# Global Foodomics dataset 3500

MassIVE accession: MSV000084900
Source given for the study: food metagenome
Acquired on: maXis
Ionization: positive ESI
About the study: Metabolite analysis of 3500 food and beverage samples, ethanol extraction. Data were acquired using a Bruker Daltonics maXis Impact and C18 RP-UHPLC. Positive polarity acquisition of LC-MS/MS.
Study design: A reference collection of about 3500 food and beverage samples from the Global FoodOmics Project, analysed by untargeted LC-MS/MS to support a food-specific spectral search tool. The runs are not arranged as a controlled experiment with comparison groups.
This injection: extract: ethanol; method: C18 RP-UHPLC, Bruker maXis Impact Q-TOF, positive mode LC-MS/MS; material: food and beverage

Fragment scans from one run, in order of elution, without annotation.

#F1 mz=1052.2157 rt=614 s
305.980 / 20,
309.279 / 45,
310.284 / 16,
811.597 / 5,
883.549 / 4,
884.506 / 11,
885.496 / 5,
972.679 / 4,
1052.219 / 100

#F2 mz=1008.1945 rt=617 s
184.072 / 5,
206.051 / 9,
309.279 / 53,
310.283 / 12,
389.912 / 11,
403.909 / 5,
405.905 / 35,
406.908 / 6,
605.545 / 6,
627.532 / 4,
810.602 / 10,
811.599 / 7,
1004.706 / 4,
1008.194 / 100

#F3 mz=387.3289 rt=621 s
86.098 / 6,
125.000 / 11,
184.073 / 100,
236.236 / 56,
237.238 / 9,
250.252 / 10,
264.272 / 4,
354.370 / 4,
385.289 / 5

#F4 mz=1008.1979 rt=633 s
133.085 / 3,
206.054 / 10,
309.279 / 60,
310.281 / 18,
311.287 / 4,
389.908 / 5,
405.905 / 15,
1008.195 / 100

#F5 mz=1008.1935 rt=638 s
206.053 / 5,
265.252 / 4,
309.279 / 56,
310.282 / 19,
311.296 / 4,
365.104 / 4,
389.912 / 6,
405.904 / 16,
811.592 / 4,
1004.685 / 4,
1005.679 / 3,
1008.196 / 100

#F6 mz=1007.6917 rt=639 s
133.088 / 6,
309.279 / 82,
310.284 / 19,
405.906 / 10,
406.901 / 6,
1004.199 / 7,
1005.222 / 5,
1005.716 / 6,
1007.694 / 100

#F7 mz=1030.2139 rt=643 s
265.250 / 4,
309.280 / 47,
310.282 / 16,
365.107 / 4,
1027.740 / 3,
1030.205 / 100

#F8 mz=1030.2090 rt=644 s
265.253 / 4,
309.279 / 52,
310.281 / 15,
311.285 / 4,
365.108 / 5,
481.267 / 3,
1030.204 / 100

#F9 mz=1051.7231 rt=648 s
309.279 / 66,
310.282 / 18,
783.646 / 7,
1049.737 / 6,
1051.716 / 100

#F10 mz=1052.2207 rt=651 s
309.280 / 47,
310.283 / 7,
569.412 / 4,
1007.704 / 4,
1052.218 / 100

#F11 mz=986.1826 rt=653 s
309.279 / 66,
310.284 / 8,
365.106 / 4,
821.662 / 8,
986.181 / 100

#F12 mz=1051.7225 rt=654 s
309.278 / 62,
310.284 / 14,
311.293 / 6,
783.654 / 5,
973.173 / 5,
1051.717 / 100

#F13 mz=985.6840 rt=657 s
265.254 / 6,
309.279 / 58,
310.284 / 9,
821.660 / 6,
845.736 / 4,
982.195 / 4,
983.720 / 4,
985.681 / 100

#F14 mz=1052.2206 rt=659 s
309.280 / 43,
310.283 / 9,
525.291 / 3,
973.170 / 4,
1008.697 / 5,
1050.253 / 3,
1052.220 / 100

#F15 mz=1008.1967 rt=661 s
265.256 / 3,
309.279 / 40,
310.282 / 8,
311.296 / 2,
845.734 / 2,
1005.205 / 2,
1005.724 / 2,
1006.215 / 2,
1008.195 / 100

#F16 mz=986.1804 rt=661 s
265.251 / 5,
309.279 / 52,
310.281 / 9,
821.668 / 5,
982.669 / 5,
984.628 / 5,
986.183 / 100

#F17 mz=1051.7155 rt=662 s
265.252 / 5,
309.278 / 57,
310.284 / 12,
365.102 / 3,
963.673 / 3,
964.670 / 5,
973.196 / 3,
986.196 / 3,
1007.699 / 4,
1049.253 / 5,
1049.743 / 6,
1051.720 / 100

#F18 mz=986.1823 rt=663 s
265.254 / 3,
309.280 / 49,
310.285 / 13,
365.110 / 5,
821.664 / 5,
982.171 / 3,
984.623 / 3,
986.181 / 100

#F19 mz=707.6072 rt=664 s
365.102 / 1,
705.527 / 1,
705.593 / 3,
707.606 / 100

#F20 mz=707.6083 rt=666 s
203.054 / 2,
365.108 / 5,
705.593 / 12,
707.607 / 100

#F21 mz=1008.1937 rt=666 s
121.100 / 2,
265.252 / 4,
266.255 / 2,
283.260 / 2,
309.278 / 36,
310.281 / 7,
311.288 / 1,
365.100 / 2,
569.409 / 1,
745.507 / 1,
845.715 / 2,
1004.193 / 1,
1005.729 / 1,
1006.215 / 2,
1008.193 / 100

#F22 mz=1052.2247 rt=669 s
265.249 / 3,
309.280 / 44,
310.283 / 7,
525.377 / 3,
569.399 / 2,
964.178 / 3,
964.665 / 3,
972.684 / 3,
973.177 / 5,
1007.687 / 3,
1008.213 / 2,
1049.229 / 3,
1049.756 / 3,
1052.220 / 100

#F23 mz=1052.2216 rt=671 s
133.082 / 2,
309.279 / 32,
310.286 / 7,
964.167 / 4,
964.666 / 3,
965.175 / 2,
973.177 / 3,
1049.744 / 3,
1050.231 / 3,
1052.218 / 100

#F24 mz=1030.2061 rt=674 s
133.085 / 2,
265.250 / 3,
283.258 / 1,
309.277 / 31,
310.283 / 8,
311.284 / 2,
481.263 / 2,
525.289 / 1,
950.674 / 2,
1027.712 / 2,
1028.232 / 2,
1030.208 / 100

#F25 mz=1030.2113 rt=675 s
265.249 / 3,
283.268 / 2,
309.278 / 32,
310.283 / 9,
311.288 / 1,
525.295 / 2,
525.377 / 2,
745.512 / 2,
1027.738 / 1,
1028.218 / 2,
1030.208 / 100

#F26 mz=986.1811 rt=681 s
265.250 / 2,
283.262 / 1,
309.279 / 27,
310.283 / 6,
821.659 / 3,
983.200 / 2,
983.709 / 2,
984.204 / 2,
986.181 / 100

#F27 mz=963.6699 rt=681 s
265.253 / 5,
309.279 / 38,
310.284 / 9,
960.158 / 6,
960.663 / 7,
961.166 / 10,
961.671 / 6,
963.669 / 100

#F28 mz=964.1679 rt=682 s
309.279 / 29,
310.283 / 5,
960.154 / 3,
960.659 / 9,
964.169 / 100

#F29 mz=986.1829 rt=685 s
265.251 / 2,
283.263 / 1,
307.277 / 1,
309.279 / 24,
310.283 / 6,
311.287 / 1,
757.632 / 1,
821.661 / 3,
822.671 / 2,
983.183 / 1,
983.709 / 2,
984.206 / 2,
986.183 / 100

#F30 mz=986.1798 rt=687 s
135.116 / 1,
265.255 / 2,
283.260 / 1,
309.278 / 22,
310.282 / 6,
983.190 / 1,
983.697 / 1,
984.213 / 1,
986.179 / 100

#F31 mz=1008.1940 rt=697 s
133.086 / 1,
265.252 / 2,
309.278 / 20,
310.284 / 5,
964.172 / 1,
1005.714 / 2,
1008.194 / 100

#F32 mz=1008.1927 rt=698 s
151.152 / 1,
265.246 / 2,
309.278 / 19,
310.283 / 5,
481.258 / 1,
525.286 / 1,
525.382 / 1,
1005.216 / 1,
1005.714 / 1,
1008.195 / 100

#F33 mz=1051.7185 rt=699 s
309.279 / 37,
310.285 / 13,
569.313 / 4,
963.670 / 9,
964.166 / 15,
964.653 / 9,
965.169 / 5,
972.671 / 5,
973.163 / 7,
985.680 / 9,
986.171 / 9,
986.670 / 4,
1007.688 / 7,
1008.201 / 7,
1049.738 / 4,
1051.723 / 100

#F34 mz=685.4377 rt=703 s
365.105 / 2,
685.436 / 100

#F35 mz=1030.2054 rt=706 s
309.278 / 32,
310.281 / 8,
365.102 / 5,
367.173 / 5,
369.185 / 5,
569.313 / 3,
942.145 / 3,
942.652 / 4,
951.156 / 3,
963.670 / 7,
964.170 / 3,
964.654 / 3,
1027.715 / 3,
1030.206 / 100

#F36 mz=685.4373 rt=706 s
685.437 / 100

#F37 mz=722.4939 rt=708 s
495.268 / 9,
551.329 / 12,
552.334 / 4,
607.392 / 11,
608.396 / 4,
663.454 / 8,
664.458 / 3,
685.437 / 100,
686.441 / 25

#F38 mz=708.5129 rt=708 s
365.103 / 12,
366.109 / 5,
439.206 / 16,
440.211 / 6,
495.267 / 71,
496.270 / 14,
551.329 / 100,
552.334 / 41,
553.339 / 4,
607.392 / 77,
608.396 / 46,
609.391 / 7,
663.455 / 71,
664.457 / 42,
665.462 / 7,
687.468 / 5,
705.528 / 6

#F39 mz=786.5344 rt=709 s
123.092 / 9,
124.087 / 100,
125.083 / 28,
184.073 / 72,
185.076 / 5,
495.272 / 4,
551.329 / 6,
552.330 / 4,
607.390 / 7,
608.394 / 4,
663.455 / 9,
784.588 / 5

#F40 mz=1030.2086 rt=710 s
309.279 / 20,
310.283 / 7,
365.178 / 2,
369.181 / 2,
481.261 / 2,
942.655 / 2,
963.668 / 3,
964.166 / 4,
985.686 / 3,
986.195 / 3,
1030.206 / 100

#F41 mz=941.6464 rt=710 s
265.252 / 4,
309.278 / 19,
310.285 / 7,
871.730 / 4,
937.653 / 9,
938.157 / 7,
941.656 / 100

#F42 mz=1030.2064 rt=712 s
309.279 / 18,
310.276 / 3,
942.148 / 2,
942.670 / 2,
951.157 / 2,
963.645 / 2,
964.163 / 3,
985.685 / 2,
1030.206 / 100

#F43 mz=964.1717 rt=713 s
265.253 / 2,
299.171 / 1,
309.277 / 11,
310.285 / 5,
964.168 / 100

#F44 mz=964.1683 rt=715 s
309.280 / 15,
310.282 / 4,
897.761 / 1,
960.667 / 1,
961.703 / 2,
964.168 / 100

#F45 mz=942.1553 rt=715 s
309.280 / 13,
310.283 / 5,
871.739 / 4,
872.743 / 3,
938.647 / 3,
942.155 / 100

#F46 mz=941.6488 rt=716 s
265.256 / 3,
309.280 / 8,
310.285 / 4,
365.109 / 3,
871.738 / 3,
872.742 / 4,
938.177 / 3,
939.173 / 4,
941.654 / 100

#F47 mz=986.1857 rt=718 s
265.254 / 2,
309.276 / 15,
310.281 / 4,
437.324 / 1,
525.374 / 1,
983.191 / 1,
983.666 / 1,
984.202 / 1,
986.181 / 100

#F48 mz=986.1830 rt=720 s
265.246 / 1,
309.279 / 14,
310.282 / 4,
481.353 / 1,
983.712 / 2,
986.181 / 100

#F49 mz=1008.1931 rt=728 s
265.261 / 2,
309.280 / 16,
310.278 / 2,
941.653 / 3,
942.156 / 2,
963.679 / 2,
964.166 / 2,
1008.197 / 100

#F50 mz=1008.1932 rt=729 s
265.258 / 2,
309.278 / 16,
310.281 / 4,
942.168 / 2,
1008.194 / 100

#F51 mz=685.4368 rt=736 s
685.436 / 100,
685.602 / 3

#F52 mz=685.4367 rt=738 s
685.437 / 100

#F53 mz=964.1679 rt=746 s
309.276 / 7,
310.286 / 4,
961.693 / 2,
964.168 / 100

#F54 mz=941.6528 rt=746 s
309.278 / 11,
771.644 / 5,
941.654 / 100

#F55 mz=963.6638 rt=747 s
309.277 / 15,
961.689 / 2,
963.667 / 100

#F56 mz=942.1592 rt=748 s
195.089 / 3,
265.250 / 3,
309.277 / 14,
310.283 / 5,
771.643 / 3,
942.156 / 100

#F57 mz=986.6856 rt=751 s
309.280 / 17,
310.279 / 6,
986.681 / 100

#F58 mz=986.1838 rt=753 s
309.277 / 10,
986.184 / 100

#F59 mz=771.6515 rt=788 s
184.073 / 100,
185.076 / 6,
365.104 / 4,
633.578 / 3,
771.646 / 32
